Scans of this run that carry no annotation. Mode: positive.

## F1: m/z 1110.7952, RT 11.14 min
very strong (>70%): 430.9119 226.9512 | strong (30-70%): 498.8994 362.9220 | medium (10-30%): 702.8469 634.8592 566.8876 158.9615 | weak (<10%): 770.8494 431.9161 336.9297 243.9430 226.8976 200.9514

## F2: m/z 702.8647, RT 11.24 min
very strong (>70%): 226.9525 | medium (10-30%): 362.9276 158.9649 | weak (<10%): 430.9135 362.8446 294.9377 292.9797 292.9518 228.9523 227.9574 200.9445 167.0589 162.0527 158.9127

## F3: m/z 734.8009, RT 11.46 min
very strong (>70%): 226.9486 | strong (30-70%): 158.9642 | medium (10-30%): 362.9268 226.9169 | weak (<10%): 430.9234 430.8967 312.0414 294.9382 256.9667 256.8955 243.9386 227.9508 226.8938 135.0000

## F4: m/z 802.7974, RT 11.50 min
very strong (>70%): 226.9514 | medium (10-30%): 430.9179 362.9189 158.9629 | weak (<10%): 670.6262 431.9200 294.9397 270.9845 258.9592 243.9418 228.9509 227.9490 226.8998 176.0712

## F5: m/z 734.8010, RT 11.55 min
very strong (>70%): 226.9506 | medium (10-30%): 362.9281 158.9657 | weak (<10%): 670.5526 430.9125 329.1877 294.9499 294.9027 270.9735 226.8978 200.9572 158.9216 132.9845 115.9677

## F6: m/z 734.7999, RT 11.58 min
very strong (>70%): 226.9519 | medium (10-30%): 227.9558 158.9705 | weak (<10%): 670.6203 464.9843 430.9161 375.0390 362.9121 327.0607 294.9376 270.9725 260.0609 256.9622 226.8960

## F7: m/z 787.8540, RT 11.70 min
very strong (>70%): 226.9518 | medium (10-30%): 312.0249 243.9448 184.0751 158.9637 | weak (<10%): 447.8780 362.9235 294.9333 245.9889 226.8979 176.0099 175.9556 146.9881 132.9858

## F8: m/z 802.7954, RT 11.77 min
very strong (>70%): 226.9503 | medium (10-30%): 430.9192 362.9281 158.9684 | weak (<10%): 667.5737 665.0081 430.8334 314.9199 295.9294 294.9342 243.8211 159.9689 153.1367 132.9954

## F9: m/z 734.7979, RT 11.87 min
very strong (>70%): 226.9511 | medium (10-30%): 362.9158 294.9304 227.9601 158.9657 | weak (<10%): 268.9792 256.9675 256.9130 243.9393 226.9025 200.9503 189.0177 176.0733 159.9701

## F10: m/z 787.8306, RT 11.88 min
very strong (>70%): 226.9498 | medium (10-30%): 379.9128 378.9974 294.9331 243.9326 158.9679 135.0018 | weak (<10%): 312.9924 312.0173 311.9237 294.8856 227.9540 200.9204 174.9655

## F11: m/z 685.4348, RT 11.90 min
very strong (>70%): 685.4326 | medium (10-30%): 226.9462 158.9659 | weak (<10%): 346.9831 280.9983 231.0520 212.0410 107.9716

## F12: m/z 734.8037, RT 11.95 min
very strong (>70%): 226.9480 | strong (30-70%): 158.9655 | medium (10-30%): 430.9142 362.9313 294.9413 | weak (<10%): 464.9368 324.9886 324.8835 294.0322 270.9529 269.9796 256.9189 255.9696 134.0062

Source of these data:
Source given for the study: animalia
MS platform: maXis
Preparation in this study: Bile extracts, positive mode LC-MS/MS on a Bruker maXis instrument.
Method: positive mode LC-MS/MS, maXis
Material: bile
Title: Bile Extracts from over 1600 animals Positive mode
